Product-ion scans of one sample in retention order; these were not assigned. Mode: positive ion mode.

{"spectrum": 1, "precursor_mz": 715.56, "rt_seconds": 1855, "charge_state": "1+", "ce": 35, "masses": [697.36, 696.39, 574.55, 573.49, 552.14, 535.36, 534.36, 516.47], "heights": [371, 1000, 26, 49, 37, 58, 153, 15]}

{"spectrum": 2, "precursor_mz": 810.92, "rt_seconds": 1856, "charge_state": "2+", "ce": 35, "masses": [1165.65, 1164.61, 1065.51, 788.14, 737.09, 736.39, 722.70, 681.16, 680.09, 666.17], "heights": [229, 302, 155, 219, 903, 941, 271, 212, 1000, 320]}

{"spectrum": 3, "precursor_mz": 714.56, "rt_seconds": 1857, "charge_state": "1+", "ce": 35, "masses": [697.31, 696.37, 601.60, 574.64, 573.51, 551.73, 534.37, 516.52], "heights": [46, 1000, 11, 15, 66, 16, 189, 20]}

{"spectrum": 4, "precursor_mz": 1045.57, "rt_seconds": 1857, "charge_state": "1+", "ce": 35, "masses": [899.21, 718.79, 669.30, 616.74, 599.35, 581.49, 580.82, 511.15, 423.36, 405.38], "heights": [1000, 186, 269, 70, 426, 860, 199, 101, 876, 183]}

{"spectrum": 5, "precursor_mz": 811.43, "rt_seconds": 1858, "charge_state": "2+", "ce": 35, "masses": [1165.65, 1164.56, 793.22, 788.07, 737.11, 736.37, 723.06, 681.11, 680.07, 666.07], "heights": [225, 287, 224, 270, 973, 1000, 214, 179, 931, 209]}

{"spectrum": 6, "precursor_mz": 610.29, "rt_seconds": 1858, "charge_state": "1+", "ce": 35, "masses": [577.28, 449.30, 448.30, 436.11, 398.36, 397.30, 396.42, 368.23, 365.21, 195.06], "heights": [253, 234, 918, 137, 252, 1000, 78, 88, 140, 150]}

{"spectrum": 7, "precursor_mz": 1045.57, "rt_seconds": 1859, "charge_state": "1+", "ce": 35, "masses": [899.13, 718.71, 669.30, 599.16, 581.28, 511.42, 441.22, 423.32, 405.44, 365.43], "heights": [851, 104, 138, 415, 1000, 190, 80, 814, 216, 73]}

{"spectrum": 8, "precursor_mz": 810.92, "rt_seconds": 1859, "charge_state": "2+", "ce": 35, "masses": [1165.62, 1164.60, 1065.49, 788.11, 737.61, 736.64, 722.59, 681.06, 680.15, 666.58], "heights": [106, 181, 106, 143, 212, 1000, 175, 105, 621, 115]}

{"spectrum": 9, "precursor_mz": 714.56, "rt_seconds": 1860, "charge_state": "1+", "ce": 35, "masses": [697.44, 696.38, 574.55, 573.50, 551.73, 534.41, 516.58], "heights": [44, 1000, 27, 69, 10, 161, 26]}

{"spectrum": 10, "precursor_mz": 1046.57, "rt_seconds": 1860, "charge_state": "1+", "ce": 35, "masses": [900.23, 899.04, 718.88, 669.19, 599.30, 582.31, 581.34, 511.11, 423.33, 405.50], "heights": [190, 1000, 168, 174, 240, 136, 745, 125, 678, 136]}

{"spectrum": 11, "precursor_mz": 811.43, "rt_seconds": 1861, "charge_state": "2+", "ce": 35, "masses": [1165.53, 1164.57, 793.32, 788.15, 737.54, 736.62, 722.71, 681.01, 680.15, 666.19], "heights": [105, 189, 91, 171, 176, 1000, 161, 87, 544, 156]}

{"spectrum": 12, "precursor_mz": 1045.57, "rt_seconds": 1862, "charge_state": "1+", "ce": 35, "masses": [899.16, 718.91, 669.39, 599.24, 581.47, 511.38, 493.06, 423.39, 405.40, 365.38], "heights": [775, 69, 121, 401, 893, 219, 91, 1000, 198, 72]}

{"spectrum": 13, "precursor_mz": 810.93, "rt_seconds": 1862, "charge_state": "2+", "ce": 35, "masses": [1165.60, 1164.56, 788.60, 737.57, 736.60, 723.12, 722.37, 681.05, 680.10, 666.08], "heights": [137, 198, 123, 239, 1000, 110, 91, 110, 636, 184]}

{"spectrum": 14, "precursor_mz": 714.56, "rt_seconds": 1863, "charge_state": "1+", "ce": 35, "masses": [697.51, 696.38, 574.46, 573.45, 552.30, 534.40, 516.52], "heights": [36, 1000, 22, 72, 12, 179, 19]}

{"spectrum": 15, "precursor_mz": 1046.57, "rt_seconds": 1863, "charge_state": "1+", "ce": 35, "masses": [900.29, 899.12, 718.80, 669.39, 599.24, 582.37, 581.32, 424.42, 423.41, 405.29], "heights": [263, 1000, 214, 143, 340, 329, 794, 194, 892, 320]}

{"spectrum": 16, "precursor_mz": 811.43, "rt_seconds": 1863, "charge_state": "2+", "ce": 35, "masses": [1221.72, 1165.55, 1164.56, 1065.51, 737.61, 736.64, 722.64, 680.99, 680.11, 666.16], "heights": [92, 144, 176, 112, 270, 1000, 145, 128, 667, 177]}

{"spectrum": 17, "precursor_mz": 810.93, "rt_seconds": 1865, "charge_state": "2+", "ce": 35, "masses": [1165.55, 1164.58, 788.63, 787.92, 737.17, 736.33, 723.10, 681.05, 680.12, 666.11], "heights": [163, 307, 152, 182, 1000, 908, 165, 198, 913, 218]}

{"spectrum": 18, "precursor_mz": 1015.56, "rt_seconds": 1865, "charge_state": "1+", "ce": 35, "masses": [868.76, 718.44, 669.34, 599.30, 581.47, 533.00, 511.49, 440.84, 423.44, 405.39], "heights": [122, 292, 316, 263, 848, 97, 279, 198, 1000, 133]}

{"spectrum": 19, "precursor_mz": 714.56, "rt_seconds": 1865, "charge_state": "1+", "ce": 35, "masses": [697.28, 696.37, 574.56, 573.52, 551.97, 534.36, 516.40], "heights": [44, 1000, 22, 58, 21, 148, 23]}

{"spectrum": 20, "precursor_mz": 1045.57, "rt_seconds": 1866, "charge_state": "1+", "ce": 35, "masses": [899.27, 852.17, 763.22, 719.01, 669.50, 599.16, 581.38, 511.25, 423.36, 405.39], "heights": [633, 79, 114, 101, 80, 313, 1000, 82, 734, 212]}

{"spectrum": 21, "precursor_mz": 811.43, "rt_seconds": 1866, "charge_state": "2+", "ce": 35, "masses": [1221.66, 1165.60, 1164.62, 788.30, 737.56, 736.63, 722.71, 681.07, 680.10, 666.15], "heights": [94, 102, 165, 190, 190, 1000, 162, 94, 534, 190]}

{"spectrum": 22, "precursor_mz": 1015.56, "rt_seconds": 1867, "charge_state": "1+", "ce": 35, "masses": [718.94, 706.99, 669.29, 599.37, 586.98, 581.41, 511.28, 441.21, 423.42, 405.45], "heights": [234, 109, 246, 101, 118, 1000, 351, 82, 948, 230]}

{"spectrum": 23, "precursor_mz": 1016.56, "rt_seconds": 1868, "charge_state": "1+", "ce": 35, "masses": [883.01, 718.85, 706.95, 669.16, 599.28, 581.32, 511.26, 424.39, 423.34, 405.34], "heights": [118, 368, 165, 206, 210, 1000, 380, 94, 843, 194]}

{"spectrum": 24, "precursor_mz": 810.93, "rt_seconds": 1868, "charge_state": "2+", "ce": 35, "masses": [1221.59, 1165.62, 1164.59, 788.11, 737.60, 736.61, 723.11, 681.07, 680.10, 666.21], "heights": [96, 141, 207, 146, 175, 1000, 104, 117, 666, 196]}

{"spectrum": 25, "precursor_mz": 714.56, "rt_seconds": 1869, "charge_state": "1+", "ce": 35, "masses": [697.47, 696.40, 574.43, 573.53, 552.19, 535.33, 534.39, 516.53], "heights": [37, 1000, 36, 62, 18, 11, 155, 25]}

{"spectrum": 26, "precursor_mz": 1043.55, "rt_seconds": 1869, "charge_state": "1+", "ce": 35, "masses": [1024.12, 1006.28, 969.89, 893.75, 746.79, 599.30, 581.38, 536.85, 423.46, 405.62], "heights": [429, 265, 275, 316, 245, 234, 1000, 281, 414, 240]}

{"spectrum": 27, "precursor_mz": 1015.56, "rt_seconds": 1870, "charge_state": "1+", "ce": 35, "masses": [982.64, 736.98, 718.87, 669.09, 599.09, 581.41, 511.29, 493.27, 423.43, 405.43], "heights": [78, 94, 200, 155, 204, 1000, 456, 84, 758, 208]}

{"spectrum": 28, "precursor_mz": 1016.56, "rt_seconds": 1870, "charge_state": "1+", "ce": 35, "masses": [864.81, 718.91, 707.04, 669.15, 599.17, 582.38, 581.38, 511.31, 423.37, 405.50], "heights": [104, 295, 147, 300, 230, 153, 1000, 403, 854, 171]}

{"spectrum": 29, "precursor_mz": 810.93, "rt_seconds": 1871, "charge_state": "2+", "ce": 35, "masses": [1165.63, 1164.64, 788.76, 787.91, 737.09, 736.38, 723.12, 680.98, 680.06, 666.09], "heights": [156, 258, 193, 187, 1000, 923, 174, 237, 848, 260]}

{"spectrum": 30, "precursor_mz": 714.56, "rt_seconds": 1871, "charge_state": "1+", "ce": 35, "masses": [697.41, 696.38, 574.58, 573.47, 552.04, 534.36, 516.55], "heights": [43, 1000, 21, 77, 18, 145, 24]}

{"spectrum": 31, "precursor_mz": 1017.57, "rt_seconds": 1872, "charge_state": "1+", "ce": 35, "masses": [719.65, 718.69, 706.94, 600.31, 582.41, 581.38, 511.34, 424.34, 423.38, 405.39], "heights": [645, 678, 313, 278, 1000, 877, 452, 839, 703, 289]}

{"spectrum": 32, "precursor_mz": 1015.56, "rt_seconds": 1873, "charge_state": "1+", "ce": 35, "masses": [718.72, 707.29, 669.50, 668.88, 599.19, 581.33, 511.38, 423.47, 422.78, 405.38], "heights": [195, 95, 175, 120, 227, 1000, 328, 981, 127, 254]}

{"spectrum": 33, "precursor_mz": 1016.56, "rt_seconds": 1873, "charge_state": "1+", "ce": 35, "masses": [868.81, 719.08, 718.21, 669.34, 599.30, 582.44, 581.33, 511.31, 423.38, 405.37], "heights": [157, 271, 166, 361, 300, 137, 1000, 354, 971, 214]}

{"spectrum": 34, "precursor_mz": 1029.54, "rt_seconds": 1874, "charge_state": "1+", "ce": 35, "masses": [998.58, 883.06, 864.88, 617.10, 605.03, 599.28, 581.41, 441.07, 423.41, 405.68], "heights": [177, 523, 777, 607, 359, 1000, 250, 513, 595, 220]}

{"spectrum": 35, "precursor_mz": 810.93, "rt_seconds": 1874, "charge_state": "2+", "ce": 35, "masses": [1165.59, 1164.58, 788.20, 737.56, 736.61, 722.64, 680.94, 680.06, 666.58, 665.86], "heights": [120, 229, 201, 217, 1000, 169, 99, 718, 107, 129]}

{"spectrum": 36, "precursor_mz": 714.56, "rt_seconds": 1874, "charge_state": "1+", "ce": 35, "masses": [697.40, 696.37, 574.60, 573.46, 552.34, 551.59, 534.40, 516.50], "heights": [32, 1000, 19, 75, 15, 15, 181, 32]}

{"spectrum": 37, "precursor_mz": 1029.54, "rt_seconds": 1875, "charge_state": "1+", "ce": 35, "masses": [882.86, 865.00, 864.21, 617.11, 605.36, 599.33, 581.28, 441.31, 423.43, 407.07], "heights": [439, 550, 201, 464, 205, 708, 286, 1000, 845, 204]}

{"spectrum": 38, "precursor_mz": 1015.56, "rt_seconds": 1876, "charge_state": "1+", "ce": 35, "masses": [1000.24, 913.51, 707.14, 669.31, 599.28, 587.24, 581.24, 560.26, 423.32, 405.51], "heights": [213, 183, 163, 450, 322, 204, 1000, 207, 731, 237]}

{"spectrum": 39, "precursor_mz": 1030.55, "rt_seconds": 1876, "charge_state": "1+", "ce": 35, "masses": [883.03, 864.94, 847.02, 616.97, 604.85, 599.30, 581.40, 441.25, 423.34, 407.02], "heights": [1000, 456, 106, 928, 266, 944, 250, 642, 836, 128]}

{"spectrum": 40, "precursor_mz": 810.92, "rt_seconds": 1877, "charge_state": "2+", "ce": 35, "masses": [1165.61, 1164.64, 788.13, 737.65, 736.66, 722.52, 681.10, 680.11, 666.52, 665.88], "heights": [139, 225, 184, 245, 1000, 110, 110, 650, 123, 95]}

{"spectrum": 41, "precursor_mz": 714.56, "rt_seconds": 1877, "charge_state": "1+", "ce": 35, "masses": [697.32, 696.33, 574.60, 573.48, 552.38, 551.75, 535.41, 534.41, 516.57], "heights": [37, 1000, 31, 43, 21, 10, 13, 131, 26]}

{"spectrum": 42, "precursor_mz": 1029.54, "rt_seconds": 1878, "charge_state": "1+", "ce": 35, "masses": [882.78, 864.98, 689.16, 634.99, 616.79, 604.95, 599.43, 441.31, 423.37, 407.01], "heights": [267, 379, 201, 162, 346, 176, 1000, 530, 481, 192]}

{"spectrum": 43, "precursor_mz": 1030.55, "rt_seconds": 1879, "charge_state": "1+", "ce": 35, "masses": [882.92, 864.94, 635.24, 617.10, 605.09, 599.24, 581.49, 441.34, 423.30, 406.86], "heights": [789, 705, 333, 849, 369, 1000, 243, 843, 585, 396]}

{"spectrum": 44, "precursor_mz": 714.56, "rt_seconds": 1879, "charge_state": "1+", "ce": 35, "masses": [697.51, 696.42, 574.55, 573.53, 552.23, 534.42, 516.45], "heights": [51, 1000, 22, 69, 26, 166, 32]}

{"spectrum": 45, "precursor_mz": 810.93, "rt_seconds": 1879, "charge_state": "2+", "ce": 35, "masses": [1165.55, 1164.55, 788.51, 787.89, 737.10, 736.35, 723.07, 681.13, 680.08, 666.12], "heights": [229, 295, 170, 205, 960, 1000, 186, 243, 935, 341]}

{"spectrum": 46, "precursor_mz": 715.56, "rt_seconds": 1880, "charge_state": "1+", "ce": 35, "masses": [697.47, 696.40, 574.54, 573.48, 552.11, 535.52, 534.41, 516.57], "heights": [396, 1000, 14, 70, 42, 70, 187, 18]}

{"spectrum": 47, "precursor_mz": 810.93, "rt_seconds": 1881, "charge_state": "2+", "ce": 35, "masses": [1221.61, 1164.56, 788.55, 787.87, 737.62, 736.58, 722.72, 680.07, 666.61, 665.88], "heights": [92, 180, 80, 88, 188, 1000, 130, 528, 92, 94]}

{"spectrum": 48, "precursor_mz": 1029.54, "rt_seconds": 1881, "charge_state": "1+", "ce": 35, "masses": [1009.42, 1007.29, 908.60, 865.73, 758.60, 617.08, 605.12, 599.42, 441.34, 423.52], "heights": [366, 314, 354, 215, 213, 575, 467, 1000, 540, 693]}

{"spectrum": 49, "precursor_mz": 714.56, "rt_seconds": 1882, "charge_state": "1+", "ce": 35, "masses": [697.58, 696.44, 574.59, 573.47, 551.98, 534.44, 516.46], "heights": [24, 1000, 28, 64, 26, 137, 23]}

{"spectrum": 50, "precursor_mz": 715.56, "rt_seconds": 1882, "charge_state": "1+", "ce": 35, "masses": [697.41, 696.40, 574.60, 573.55, 553.26, 552.05, 535.40, 534.38, 517.56, 516.65], "heights": [345, 1000, 28, 53, 12, 46, 51, 145, 12, 15]}

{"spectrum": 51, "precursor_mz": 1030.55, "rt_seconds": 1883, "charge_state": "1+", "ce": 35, "masses": [882.78, 865.81, 864.84, 635.09, 616.98, 605.12, 599.40, 441.35, 423.35, 407.15], "heights": [334, 223, 232, 382, 815, 270, 702, 292, 1000, 247]}

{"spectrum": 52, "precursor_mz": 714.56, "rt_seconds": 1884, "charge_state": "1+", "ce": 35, "masses": [697.41, 696.38, 574.64, 573.47, 551.99, 534.38, 516.52], "heights": [35, 1000, 21, 70, 36, 152, 28]}

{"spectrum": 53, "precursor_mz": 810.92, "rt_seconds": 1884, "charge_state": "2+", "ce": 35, "masses": [1165.57, 1164.57, 1065.60, 788.14, 737.58, 736.64, 722.57, 681.13, 680.06, 666.10], "heights": [110, 156, 96, 180, 210, 1000, 145, 111, 608, 166]}

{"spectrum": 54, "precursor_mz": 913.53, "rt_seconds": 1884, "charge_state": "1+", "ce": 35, "masses": [781.04, 766.79, 737.05, 634.98, 617.03, 605.06, 599.31, 441.29, 423.38, 405.59], "heights": [254, 176, 113, 165, 840, 454, 1000, 837, 548, 143]}

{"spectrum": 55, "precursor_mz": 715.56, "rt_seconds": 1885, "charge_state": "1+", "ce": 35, "masses": [697.43, 696.41, 574.53, 573.48, 552.12, 535.49, 534.38, 516.47], "heights": [328, 1000, 19, 65, 44, 63, 173, 20]}

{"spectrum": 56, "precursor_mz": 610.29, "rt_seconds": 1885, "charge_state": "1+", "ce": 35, "masses": [578.36, 577.34, 449.27, 448.23, 436.24, 398.26, 397.22, 368.36, 365.40, 195.07], "heights": [76, 229, 225, 1000, 131, 231, 986, 84, 127, 164]}

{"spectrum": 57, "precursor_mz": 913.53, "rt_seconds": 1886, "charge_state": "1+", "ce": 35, "masses": [781.23, 767.22, 762.95, 635.09, 617.04, 605.27, 599.37, 581.39, 441.24, 423.39], "heights": [113, 205, 178, 161, 603, 159, 1000, 194, 703, 414]}

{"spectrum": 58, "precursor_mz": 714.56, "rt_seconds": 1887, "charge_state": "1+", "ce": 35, "masses": [697.45, 696.35, 574.65, 573.50, 552.38, 534.43, 533.77, 516.53], "heights": [30, 1000, 15, 72, 12, 183, 17, 20]}

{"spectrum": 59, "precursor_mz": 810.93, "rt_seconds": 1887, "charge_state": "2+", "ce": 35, "masses": [1165.54, 1164.55, 788.08, 737.10, 736.37, 722.59, 681.04, 680.07, 666.54, 665.89], "heights": [199, 282, 186, 1000, 921, 273, 256, 968, 145, 134]}

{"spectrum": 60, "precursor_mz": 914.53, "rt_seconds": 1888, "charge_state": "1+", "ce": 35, "masses": [780.99, 767.04, 737.12, 635.24, 617.07, 605.10, 599.27, 581.36, 441.28, 423.37], "heights": [261, 324, 161, 192, 798, 433, 1000, 205, 761, 496]}

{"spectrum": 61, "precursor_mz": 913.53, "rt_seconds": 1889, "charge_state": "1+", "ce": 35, "masses": [781.02, 767.06, 762.84, 634.95, 617.07, 605.09, 599.37, 581.34, 441.40, 423.35], "heights": [169, 177, 135, 188, 562, 319, 1000, 203, 672, 484]}

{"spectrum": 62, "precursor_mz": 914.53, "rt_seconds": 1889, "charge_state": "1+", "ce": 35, "masses": [781.02, 766.97, 634.94, 617.10, 616.49, 605.12, 599.22, 581.47, 441.38, 423.33], "heights": [314, 392, 315, 1000, 227, 521, 979, 256, 862, 591]}

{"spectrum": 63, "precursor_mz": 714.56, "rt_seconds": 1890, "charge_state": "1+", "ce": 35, "masses": [697.41, 696.39, 574.52, 573.49, 552.14, 534.42, 516.37, 262.47], "heights": [35, 1000, 26, 59, 23, 152, 21, 11]}

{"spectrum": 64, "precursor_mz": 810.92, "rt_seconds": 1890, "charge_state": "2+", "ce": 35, "masses": [1165.56, 1164.55, 1065.45, 788.15, 737.07, 736.43, 722.67, 680.59, 679.85, 666.09], "heights": [179, 263, 167, 196, 916, 1000, 240, 435, 515, 258]}

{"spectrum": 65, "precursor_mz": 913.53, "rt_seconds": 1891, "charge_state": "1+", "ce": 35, "masses": [781.13, 767.19, 763.08, 634.93, 617.00, 605.16, 599.23, 581.32, 441.39, 423.31], "heights": [176, 216, 126, 174, 667, 393, 1000, 234, 830, 633]}

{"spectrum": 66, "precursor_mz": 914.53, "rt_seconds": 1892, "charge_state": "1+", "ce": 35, "masses": [780.98, 767.03, 762.95, 635.03, 616.99, 605.08, 599.28, 581.29, 441.32, 423.33], "heights": [254, 333, 175, 158, 903, 425, 1000, 180, 813, 484]}

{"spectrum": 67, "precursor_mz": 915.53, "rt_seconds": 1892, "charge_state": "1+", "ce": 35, "masses": [781.07, 767.01, 618.05, 617.01, 605.07, 600.32, 599.30, 442.34, 441.34, 423.34], "heights": [352, 292, 577, 1000, 443, 580, 802, 436, 831, 361]}

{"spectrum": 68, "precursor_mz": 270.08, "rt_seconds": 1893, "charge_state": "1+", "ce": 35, "masses": [255.15, 254.11, 253.06, 241.22, 238.06, 237.13, 214.19, 213.13, 135.99, 107.09], "heights": [150, 1000, 109, 91, 71, 434, 57, 352, 49, 104]}

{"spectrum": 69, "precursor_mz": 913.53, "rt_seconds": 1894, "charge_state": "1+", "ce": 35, "masses": [781.08, 767.09, 763.15, 617.18, 616.34, 605.07, 599.35, 581.48, 441.31, 423.33], "heights": [165, 176, 131, 656, 131, 262, 1000, 229, 767, 566]}

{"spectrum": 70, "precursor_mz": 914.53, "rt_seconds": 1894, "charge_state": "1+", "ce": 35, "masses": [781.12, 767.09, 762.98, 635.03, 617.03, 605.12, 599.28, 581.31, 441.22, 423.37], "heights": [264, 333, 207, 172, 1000, 409, 908, 179, 787, 595]}

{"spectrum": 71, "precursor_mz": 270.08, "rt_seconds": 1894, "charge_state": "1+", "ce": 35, "masses": [255.21, 254.12, 253.14, 241.23, 237.13, 214.18, 213.20, 136.01, 118.04, 107.05], "heights": [168, 1000, 118, 63, 422, 42, 451, 40, 39, 92]}

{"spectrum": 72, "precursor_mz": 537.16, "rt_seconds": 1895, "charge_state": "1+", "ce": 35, "masses": [518.49, 517.56, 269.13, 184.13], "heights": [21, 10, 1000, 12]}

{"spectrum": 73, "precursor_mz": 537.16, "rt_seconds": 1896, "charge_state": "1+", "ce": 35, "masses": [518.50, 269.13], "heights": [14, 1000]}

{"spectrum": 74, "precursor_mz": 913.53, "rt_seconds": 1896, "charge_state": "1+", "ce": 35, "masses": [780.95, 766.95, 762.98, 617.07, 605.29, 599.33, 581.27, 458.61, 441.40, 423.34], "heights": [171, 148, 151, 675, 244, 1000, 176, 129, 783, 503]}

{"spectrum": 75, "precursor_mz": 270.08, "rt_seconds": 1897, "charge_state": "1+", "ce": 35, "masses": [255.17, 254.10, 253.05, 241.26, 238.10, 237.08, 214.10, 213.14, 118.08, 107.06], "heights": [146, 1000, 126, 48, 62, 408, 54, 338, 54, 115]}

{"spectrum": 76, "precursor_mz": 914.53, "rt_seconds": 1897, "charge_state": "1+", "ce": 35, "masses": [781.02, 767.06, 762.91, 634.78, 617.01, 605.06, 599.24, 581.30, 441.30, 423.33], "heights": [239, 308, 189, 156, 942, 472, 1000, 173, 769, 532]}

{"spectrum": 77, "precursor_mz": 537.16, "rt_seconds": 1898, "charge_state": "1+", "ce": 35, "masses": [518.42, 269.15], "heights": [13, 1000]}

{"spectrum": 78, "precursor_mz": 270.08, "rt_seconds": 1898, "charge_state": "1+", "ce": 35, "masses": [255.19, 254.09, 253.04, 241.31, 238.11, 237.15, 213.25, 137.02, 136.14, 107.15], "heights": [225, 1000, 100, 50, 72, 389, 414, 51, 54, 115]}

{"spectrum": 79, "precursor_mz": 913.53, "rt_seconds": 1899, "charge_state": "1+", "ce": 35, "masses": [781.18, 766.96, 762.93, 635.11, 617.21, 616.58, 605.15, 599.26, 441.28, 423.39], "heights": [200, 135, 184, 126, 471, 207, 303, 1000, 646, 468]}

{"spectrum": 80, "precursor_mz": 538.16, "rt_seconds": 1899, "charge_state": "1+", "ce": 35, "masses": [270.28, 269.15, 184.10], "heights": [14, 1000, 13]}

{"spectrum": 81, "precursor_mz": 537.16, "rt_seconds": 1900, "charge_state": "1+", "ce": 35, "masses": [518.55, 269.09, 184.13], "heights": [10, 1000, 10]}

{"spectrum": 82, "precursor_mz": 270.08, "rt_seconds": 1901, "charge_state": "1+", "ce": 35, "masses": [255.22, 254.14, 253.12, 241.22, 238.17, 237.10, 214.18, 213.16, 136.10, 107.05], "heights": [156, 1000, 91, 67, 84, 382, 47, 327, 66, 128]}

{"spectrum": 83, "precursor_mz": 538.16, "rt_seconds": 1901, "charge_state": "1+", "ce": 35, "masses": [270.20, 269.12, 184.09], "heights": [30, 1000, 14]}

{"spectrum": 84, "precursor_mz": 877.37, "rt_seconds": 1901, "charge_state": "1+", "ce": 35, "masses": [609.41, 397.45], "heights": [1000, 11]}

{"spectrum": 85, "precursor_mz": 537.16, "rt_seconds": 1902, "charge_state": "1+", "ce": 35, "masses": [269.16, 184.11], "heights": [1000, 15]}

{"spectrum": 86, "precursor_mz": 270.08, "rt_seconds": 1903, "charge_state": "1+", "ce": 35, "masses": [255.11, 254.13, 253.02, 241.19, 238.16, 237.10, 214.28, 213.10, 136.00, 107.10], "heights": [174, 1000, 91, 51, 60, 494, 50, 334, 54, 129]}

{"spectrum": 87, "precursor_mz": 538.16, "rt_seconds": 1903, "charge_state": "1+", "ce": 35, "masses": [270.20, 269.12, 184.19], "heights": [68, 1000, 18]}

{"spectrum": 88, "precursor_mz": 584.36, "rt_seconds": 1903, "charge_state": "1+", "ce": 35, "masses": [316.31, 298.38, 280.32], "heights": [1000, 28, 39]}

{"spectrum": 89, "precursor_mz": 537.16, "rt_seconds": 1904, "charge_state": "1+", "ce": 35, "masses": [519.07, 518.33, 269.11, 184.18], "heights": [14, 24, 1000, 26]}

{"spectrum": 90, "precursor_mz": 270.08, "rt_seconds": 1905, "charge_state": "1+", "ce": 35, "masses": [255.15, 254.09, 253.10, 241.29, 238.12, 237.02, 214.09, 213.19, 136.10, 107.02], "heights": [177, 1000, 105, 56, 87, 375, 65, 346, 50, 105]}

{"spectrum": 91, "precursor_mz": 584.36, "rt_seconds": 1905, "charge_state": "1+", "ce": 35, "masses": [316.31, 298.41, 280.43], "heights": [1000, 40, 24]}

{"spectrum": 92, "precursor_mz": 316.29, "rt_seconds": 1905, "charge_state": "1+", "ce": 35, "masses": [299.37, 298.31, 281.42, 280.31, 263.38, 262.39, 251.39, 245.27, 233.39, 95.16], "heights": [221, 1000, 195, 736, 54, 60, 35, 31, 28, 26]}

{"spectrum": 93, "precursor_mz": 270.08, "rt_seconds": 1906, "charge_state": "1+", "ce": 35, "masses": [255.10, 254.04, 241.27, 238.06, 237.05, 213.14, 137.06, 136.12, 118.06, 107.07], "heights": [170, 1000, 55, 58, 344, 394, 38, 42, 71, 86]}

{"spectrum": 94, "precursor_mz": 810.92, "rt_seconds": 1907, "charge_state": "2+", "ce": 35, "masses": [1165.58, 1164.59, 1065.57, 788.17, 737.11, 736.32, 722.64, 681.08, 680.07, 666.09], "heights": [186, 380, 156, 226, 948, 960, 286, 233, 1000, 223]}

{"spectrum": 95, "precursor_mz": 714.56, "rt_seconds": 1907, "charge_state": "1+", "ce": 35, "masses": [697.52, 696.36, 574.62, 573.49, 552.18, 535.49, 534.37, 516.48], "heights": [23, 1000, 23, 67, 18, 12, 172, 23]}

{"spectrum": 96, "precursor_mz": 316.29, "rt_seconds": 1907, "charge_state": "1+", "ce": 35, "masses": [299.30, 298.28, 281.35, 280.29, 268.37, 263.32, 262.39, 251.25, 250.28, 245.31], "heights": [197, 1000, 153, 645, 29, 48, 56, 22, 28, 37]}

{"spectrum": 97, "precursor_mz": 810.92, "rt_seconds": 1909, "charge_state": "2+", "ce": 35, "masses": [1221.55, 1165.53, 1164.56, 788.15, 737.10, 736.44, 722.64, 680.58, 679.81, 666.09], "heights": [157, 183, 283, 272, 877, 1000, 221, 697, 600, 235]}

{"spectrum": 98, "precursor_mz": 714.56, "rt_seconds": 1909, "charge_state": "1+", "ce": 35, "masses": [697.37, 696.39, 574.62, 573.53, 552.08, 534.43, 516.58], "heights": [29, 1000, 20, 61, 15, 134, 24]}

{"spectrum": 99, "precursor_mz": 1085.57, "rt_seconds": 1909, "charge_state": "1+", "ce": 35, "masses": [923.13, 742.93, 725.20, 724.47, 599.41, 584.95, 581.33, 567.10, 423.38, 405.41], "heights": [174, 197, 607, 75, 219, 94, 1000, 463, 775, 268]}

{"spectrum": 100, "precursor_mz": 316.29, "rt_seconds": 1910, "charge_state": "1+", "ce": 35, "masses": [299.31, 298.29, 281.43, 280.43, 268.31, 263.24, 262.40, 251.34, 245.33, 109.03], "heights": [162, 1000, 120, 644, 27, 33, 53, 28, 25, 24]}

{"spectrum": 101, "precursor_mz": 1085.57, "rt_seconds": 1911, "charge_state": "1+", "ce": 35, "masses": [923.14, 742.99, 725.12, 617.06, 599.34, 581.31, 566.88, 548.76, 423.46, 405.48], "heights": [249, 316, 931, 77, 161, 1000, 548, 76, 818, 199]}

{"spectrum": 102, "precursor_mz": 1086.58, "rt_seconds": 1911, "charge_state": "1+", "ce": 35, "masses": [923.13, 742.96, 726.06, 725.09, 599.31, 582.50, 581.36, 566.99, 423.32, 405.49], "heights": [238, 323, 256, 1000, 186, 285, 933, 636, 765, 238]}

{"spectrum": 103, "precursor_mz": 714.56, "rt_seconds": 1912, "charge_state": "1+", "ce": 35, "masses": [697.34, 696.35, 574.50, 573.49, 552.54, 551.94, 534.39, 516.53], "heights": [26, 1000, 26, 48, 13, 22, 174, 29]}

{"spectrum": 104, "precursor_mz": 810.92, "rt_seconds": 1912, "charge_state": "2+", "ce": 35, "masses": [1165.50, 1164.60, 1065.59, 788.02, 737.56, 736.64, 722.67, 681.13, 680.10, 666.11], "heights": [98, 128, 72, 92, 166, 1000, 169, 117, 590, 160]}

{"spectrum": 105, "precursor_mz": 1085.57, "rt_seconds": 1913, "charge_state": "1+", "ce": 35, "masses": [923.21, 743.17, 742.51, 725.20, 599.43, 584.81, 581.33, 567.05, 423.39, 405.46], "heights": [227, 160, 81, 735, 193, 97, 1000, 391, 774, 244]}

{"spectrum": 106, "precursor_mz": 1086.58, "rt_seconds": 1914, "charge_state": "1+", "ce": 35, "masses": [923.18, 742.97, 726.18, 725.13, 599.21, 582.43, 581.36, 566.94, 423.28, 405.42], "heights": [242, 415, 225, 1000, 149, 227, 815, 514, 644, 224]}

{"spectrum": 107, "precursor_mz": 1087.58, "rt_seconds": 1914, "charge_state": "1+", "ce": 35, "masses": [923.06, 742.93, 726.20, 725.19, 582.40, 581.33, 567.02, 424.33, 423.38, 405.36], "heights": [303, 443, 415, 1000, 295, 853, 567, 215, 657, 197]}

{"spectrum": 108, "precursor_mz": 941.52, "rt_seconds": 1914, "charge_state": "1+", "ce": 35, "masses": [795.08, 778.94, 633.04, 615.02, 603.09, 597.25, 457.33, 456.71, 439.32, 421.33], "heights": [1000, 59, 68, 393, 109, 880, 73, 52, 757, 352]}

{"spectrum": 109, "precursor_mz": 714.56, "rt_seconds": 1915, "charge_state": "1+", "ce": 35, "masses": [697.45, 696.38, 574.46, 573.45, 551.97, 534.46, 516.42], "heights": [47, 1000, 22, 63, 17, 202, 24]}

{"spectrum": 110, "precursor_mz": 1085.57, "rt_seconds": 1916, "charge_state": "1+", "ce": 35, "masses": [922.97, 742.98, 725.09, 599.33, 584.92, 581.34, 567.02, 441.30, 423.34, 405.48], "heights": [206, 236, 780, 205, 105, 1000, 461, 80, 713, 194]}

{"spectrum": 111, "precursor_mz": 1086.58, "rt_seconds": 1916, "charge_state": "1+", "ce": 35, "masses": [923.17, 742.99, 726.23, 725.14, 599.27, 582.30, 581.37, 566.99, 423.32, 405.34], "heights": [243, 355, 191, 753, 143, 204, 1000, 458, 643, 222]}

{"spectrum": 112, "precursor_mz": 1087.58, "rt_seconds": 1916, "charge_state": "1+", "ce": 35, "masses": [923.08, 743.04, 726.16, 725.11, 582.38, 581.36, 567.04, 424.44, 423.38, 405.37], "heights": [235, 322, 381, 1000, 329, 648, 489, 205, 543, 180]}

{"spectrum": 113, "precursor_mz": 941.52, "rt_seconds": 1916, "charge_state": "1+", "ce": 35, "masses": [795.22, 794.49, 633.16, 614.95, 603.22, 597.36, 457.24, 439.31, 421.39, 403.38], "heights": [1000, 123, 77, 563, 165, 970, 60, 759, 386, 80]}

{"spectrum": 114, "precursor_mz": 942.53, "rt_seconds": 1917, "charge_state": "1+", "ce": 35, "masses": [796.17, 795.07, 633.03, 614.91, 603.06, 598.34, 597.32, 440.38, 439.30, 421.36], "heights": [296, 1000, 95, 488, 126, 235, 781, 155, 690, 326]}

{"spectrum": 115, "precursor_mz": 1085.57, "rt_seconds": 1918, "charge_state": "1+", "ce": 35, "masses": [923.07, 742.92, 725.11, 599.33, 584.79, 581.36, 566.98, 441.18, 423.30, 405.49], "heights": [256, 314, 936, 195, 98, 1000, 423, 74, 757, 242]}

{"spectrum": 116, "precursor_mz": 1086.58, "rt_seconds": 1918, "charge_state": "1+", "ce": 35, "masses": [923.16, 743.14, 726.18, 725.13, 599.28, 582.42, 581.38, 567.01, 423.37, 405.35], "heights": [183, 277, 217, 1000, 167, 229, 870, 523, 732, 173]}

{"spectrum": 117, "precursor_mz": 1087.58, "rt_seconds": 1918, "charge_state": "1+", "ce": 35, "masses": [923.16, 743.07, 726.13, 725.15, 582.44, 581.33, 568.01, 566.98, 423.38, 405.51], "heights": [315, 490, 404, 1000, 341, 799, 199, 529, 769, 209]}

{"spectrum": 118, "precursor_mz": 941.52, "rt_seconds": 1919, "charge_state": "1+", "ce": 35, "masses": [795.13, 632.91, 615.14, 614.52, 602.94, 597.27, 579.47, 457.09, 439.26, 421.45], "heights": [983, 80, 394, 85, 84, 1000, 87, 132, 700, 388]}

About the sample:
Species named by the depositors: Glycine max
Acquired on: LTQ-FT (Thermo Fisher Scientific)
Sample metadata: cultivar: Kamogawashichiri; tissue: green seed; organism: Glycine max
Project: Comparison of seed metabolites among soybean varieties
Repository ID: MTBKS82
